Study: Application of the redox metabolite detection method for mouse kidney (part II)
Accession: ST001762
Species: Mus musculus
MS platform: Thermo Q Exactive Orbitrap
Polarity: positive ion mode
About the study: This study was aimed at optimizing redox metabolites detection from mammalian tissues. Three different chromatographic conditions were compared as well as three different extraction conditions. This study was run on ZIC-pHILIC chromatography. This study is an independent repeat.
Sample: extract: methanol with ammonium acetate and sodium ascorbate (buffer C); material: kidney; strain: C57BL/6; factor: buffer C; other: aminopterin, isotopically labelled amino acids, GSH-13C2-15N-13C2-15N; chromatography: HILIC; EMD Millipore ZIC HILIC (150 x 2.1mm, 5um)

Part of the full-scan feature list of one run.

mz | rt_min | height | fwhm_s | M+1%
140.126 | 10.30 | 6.3e4 | 26 | -
231.097 | 10.34 | 6.2e5 | 13 | 11
175.083 | 10.34 | 6.1e5 | 17 | -
231.011 | 10.34 | 3.9e5 | 15 | -
451.240 | 10.34 | 3.4e5 | 13 | -
213.048 | 10.34 | 2.6e5 | 17 | -
235.038 | 10.34 | 1.9e5 | 15 | -
206.114 | 10.34 | 1.9e5 | 15 | -
180.087 | 10.34 | 1.8e5 | 20 | -
156.987 | 10.34 | 1.7e5 | 22 | -
232.043 | 10.34 | 1.6e5 | 30 | -
300.167 | 10.34 | 1.6e5 | 17 | -
358.209 | 10.34 | 1.6e5 | 22 | -
267.134 | 10.34 | 1.5e5 | 13 | -
236.124 | 10.34 | 1.5e5 | 24 | -
393.018 | 10.34 | 1.4e5 | 9 | -
234.077 | 10.34 | 1.4e5 | 20 | -
451.007 | 10.34 | 1.4e5 | 22 | -
324.192 | 10.34 | 1.2e5 | 11 | -
332.156 | 10.34 | 1.1e5 | 9 | -
439.142 | 10.34 | 1.0e5 | 11 | -
239.149 | 10.34 | 9.8e4 | 17 | -
106.050 | 10.34 | 9.5e4 | 13 | -
322.077 | 10.34 | 8.4e4 | 11 | -
330.073 | 10.34 | 8.2e4 | 13 | -
369.213 | 10.34 | 8.1e4 | 9 | -
144.987 | 10.34 | 7.8e4 | 19 | -
237.196 | 10.34 | 7.5e4 | 67 | -
291.082 | 10.34 | 7.4e4 | 17 | -
187.071 | 10.34 | 7.2e4 | 9 | -
517.429 | 10.34 | 7.2e4 | 19 | -
320.145 | 10.34 | 6.9e4 | 15 | -
212.212 | 10.34 | 6.4e4 | 9 | -
303.177 | 10.34 | 6.4e4 | 13 | -
157.080 | 10.34 | 5.8e4 | 15 | -
74.024 | 10.34 | 5.3e4 | 9 | -
321.129 | 10.37 | 6.0e5 | 17 | 12
337.160 | 10.37 | 3.8e5 | 15 | -
278.987 | 10.37 | 2.8e5 | 13 | -
290.084 | 10.37 | 2.7e5 | 13 | -
275.171 | 10.37 | 2.2e5 | 13 | -
332.145 | 10.37 | 2.1e5 | 13 | -
697.102 | 10.37 | 2.0e5 | 11 | -
287.135 | 10.37 | 2.0e5 | 13 | -
589.079 | 10.37 | 1.5e5 | 9 | -
719.084 | 10.37 | 1.5e5 | 9 | -
427.032 | 10.37 | 1.5e5 | 11 | -
387.010 | 10.37 | 1.2e5 | 13 | -
331.978 | 10.37 | 1.1e5 | 15 | -
274.104 | 10.37 | 1.1e5 | 15 | -
231.026 | 10.37 | 9.7e4 | 13 | -
296.951 | 10.37 | 7.7e4 | 9 | -
141.051 | 10.37 | 6.5e4 | 11 | -
120.056 | 10.37 | 6.4e4 | 20 | -
522.204 | 10.37 | 5.8e4 | 11 | -
431.166 | 10.41 | 7.1e5 | 13 | 18
245.038 | 10.41 | 1.5e5 | 13 | -
271.140 | 10.41 | 1.5e5 | 17 | -
241.048 | 10.41 | 1.2e5 | 13 | -
292.046 | 10.41 | 1.1e5 | 11 | -
253.008 | 10.41 | 1.0e5 | 22 | -
298.176 | 10.41 | 9.2e4 | 13 | -
214.032 | 10.41 | 8.8e4 | 17 | -
371.117 | 10.41 | 8.0e4 | 9 | -
436.143 | 10.41 | 7.6e4 | 9 | -
192.138 | 10.41 | 5.5e4 | 11 | -
512.056 | 10.45 | 3.5e5 | 11 | -
262.151 | 10.45 | 3.0e5 | 13 | -
309.166 | 10.45 | 2.5e5 | 15 | -
383.105 | 10.45 | 2.3e5 | 13 | -
248.087 | 10.45 | 1.8e5 | 26 | -
257.124 | 10.45 | 1.7e5 | 11 | -
249.045 | 10.45 | 1.6e5 | 15 | -
394.112 | 10.45 | 1.5e5 | 15 | -
292.114 | 10.45 | 1.3e5 | 15 | -
176.165 | 10.45 | 1.3e5 | 24 | -
233.042 | 10.45 | 1.2e5 | 13 | -
382.050 | 10.45 | 1.2e5 | 9 | -
437.203 | 10.45 | 1.0e5 | 11 | -
362.157 | 10.45 | 8.3e4 | 17 | -
414.161 | 10.45 | 7.0e4 | 9 | -
169.134 | 10.45 | 5.6e4 | 9 | -
232.140 | 10.48 | 5.4e5 | 20 | 11
349.135 | 10.48 | 4.2e5 | 28 | -
272.089 | 10.48 | 2.4e5 | 15 | -
185.990 | 10.48 | 2.0e5 | 20 | -
352.114 | 10.48 | 1.9e5 | 17 | -
319.186 | 10.48 | 1.1e5 | 9 | -
353.207 | 10.48 | 9.5e4 | 13 | -
372.213 | 10.48 | 8.6e4 | 11 | -
204.134 | 10.48 | 7.9e4 | 15 | -
302.171 | 10.48 | 7.2e4 | 17 | -
159.149 | 10.48 | 6.9e4 | 41 | -
169.122 | 10.48 | 6.2e4 | 22 | -
278.098 | 10.52 | 3.3e5 | 13 | -
300.038 | 10.52 | 2.0e5 | 35 | -
746.386 | 10.52 | 1.9e5 | 17 | -
446.047 | 10.56 | 5.2e5 | 11 | -
246.108 | 10.56 | 5.2e5 | 22 | -
238.038 | 10.56 | 4.6e5 | 20 | -
286.176 | 10.56 | 4.5e5 | 15 | -
220.004 | 10.56 | 3.2e5 | 17 | -
284.121 | 10.56 | 2.4e5 | 22 | -
221.077 | 10.56 | 2.3e5 | 15 | -
343.012 | 10.56 | 1.7e5 | 15 | -
120.966 | 10.56 | 1.7e5 | 22 | -
565.084 | 10.56 | 1.6e5 | 9 | -
250.056 | 10.56 | 1.5e5 | 17 | -
444.961 | 10.56 | 1.5e5 | 13 | -
424.987 | 10.56 | 1.3e5 | 13 | -
372.046 | 10.56 | 1.1e5 | 9 | -
179.982 | 10.56 | 1.1e5 | 15 | -
177.958 | 10.56 | 1.1e5 | 17 | -
500.969 | 10.56 | 1.0e5 | 13 | -
282.221 | 10.56 | 8.8e4 | 56 | -
748.298 | 10.56 | 7.7e4 | 15 | -
213.016 | 10.56 | 7.6e4 | 9 | -
516.947 | 10.56 | 7.3e4 | 9 | -
290.171 | 10.56 | 7.3e4 | 28 | -
517.430 | 10.56 | 7.3e4 | 17 | -
217.082 | 10.56 | 7.0e4 | 9 | -
314.123 | 10.56 | 6.9e4 | 9 | -
204.050 | 10.56 | 6.8e4 | 9 | -
360.362 | 10.56 | 6.8e4 | 13 | -
141.091 | 10.56 | 6.5e4 | 33 | -
218.984 | 10.56 | 6.3e4 | 15 | -
572.489 | 10.56 | 6.0e4 | 22 | -
120.089 | 10.56 | 5.4e4 | 17 | -
127.075 | 10.56 | 5.3e4 | 11 | -
261.155 | 10.59 | 4.0e5 | 20 | -
271.105 | 10.59 | 3.0e5 | 17 | -
176.961 | 10.59 | 2.5e5 | 22 | -
422.979 | 10.59 | 2.4e5 | 13 | -
384.150 | 10.59 | 2.2e5 | 17 | -
545.988 | 10.59 | 1.8e5 | 11 | -
465.079 | 10.59 | 1.7e5 | 13 | -
473.904 | 10.59 | 1.6e5 | 17 | -
321.952 | 10.59 | 1.4e5 | 17 | -
203.007 | 10.59 | 1.1e5 | 17 | -
347.229 | 10.59 | 1.1e5 | 15 | -
142.032 | 10.59 | 9.7e4 | 11 | -
502.944 | 10.59 | 9.3e4 | 9 | -
524.927 | 10.59 | 8.7e4 | 11 | -
446.178 | 10.59 | 8.1e4 | 11 | -
399.251 | 10.59 | 8.1e4 | 39 | -
179.991 | 10.59 | 7.6e4 | 15 | -
504.172 | 10.59 | 7.1e4 | 11 | -
230.042 | 10.59 | 6.6e4 | 17 | -
209.154 | 10.59 | 6.6e4 | 46 | -
522.964 | 10.59 | 6.1e4 | 11 | -
567.969 | 10.59 | 6.0e4 | 9 | -
157.122 | 10.59 | 5.9e4 | 24 | -
375.927 | 10.59 | 5.6e4 | 11 | -
116.107 | 10.59 | 5.5e4 | 9 | -
142.031 | 10.59 | 5.4e4 | 9 | -
208.191 | 10.59 | 5.2e4 | 13 | -
263.124 | 10.63 | 3.2e5 | 26 | -
283.967 | 10.63 | 2.6e5 | 20 | -
402.056 | 10.63 | 2.3e5 | 13 | -
299.970 | 10.63 | 2.1e5 | 15 | -
401.918 | 10.63 | 2.0e5 | 15 | -
325.160 | 10.63 | 1.9e5 | 24 | -
305.109 | 10.63 | 1.4e5 | 15 | -
457.927 | 10.63 | 1.3e5 | 13 | -
379.936 | 10.63 | 1.1e5 | 13 | -
309.075 | 10.63 | 1.0e5 | 20 | -
136.931 | 10.63 | 9.5e4 | 17 | -
234.144 | 10.63 | 9.0e4 | 13 | -
195.968 | 10.63 | 8.0e4 | 15 | -
306.095 | 10.63 | 7.5e4 | 11 | -
521.878 | 10.63 | 7.4e4 | 13 | -
207.159 | 10.63 | 7.0e4 | 48 | -
209.059 | 10.63 | 6.5e4 | 9 | -
275.934 | 10.63 | 6.3e4 | 9 | -
353.065 | 10.66 | 7.2e5 | 17 | 22
347.072 | 10.66 | 4.2e5 | 15 | -
434.142 | 10.66 | 2.9e5 | 13 | -
339.103 | 10.66 | 2.6e5 | 26 | -
212.032 | 10.66 | 1.2e5 | 13 | -
303.118 | 10.66 | 1.2e5 | 20 | -
109.028 | 10.66 | 1.2e5 | 13 | -
256.928 | 10.66 | 1.1e5 | 13 | -
424.039 | 10.66 | 8.8e4 | 11 | -
170.021 | 10.66 | 8.7e4 | 13 | -
145.050 | 10.66 | 8.5e4 | 15 | -
314.075 | 10.66 | 8.4e4 | 13 | -
381.944 | 10.66 | 8.2e4 | 13 | -
278.063 | 10.66 | 6.3e4 | 11 | -
452.843 | 10.66 | 5.7e4 | 11 | -
335.074 | 10.70 | 3.9e5 | 13 | -
283.019 | 10.70 | 2.4e5 | 17 | -
430.862 | 10.70 | 1.6e5 | 17 | -
369.054 | 10.70 | 1.1e5 | 17 | -
380.858 | 10.70 | 1.1e5 | 15 | -
426.070 | 10.70 | 9.5e4 | 15 | -
262.907 | 10.70 | 8.2e4 | 9 | -
353.155 | 10.70 | 6.9e4 | 9 | -
689.280 | 10.70 | 5.5e4 | 11 | -
162.076 | 10.74 | 7.1e5 | 9 | -
165.087 | 10.74 | 4.6e5 | 9 | -
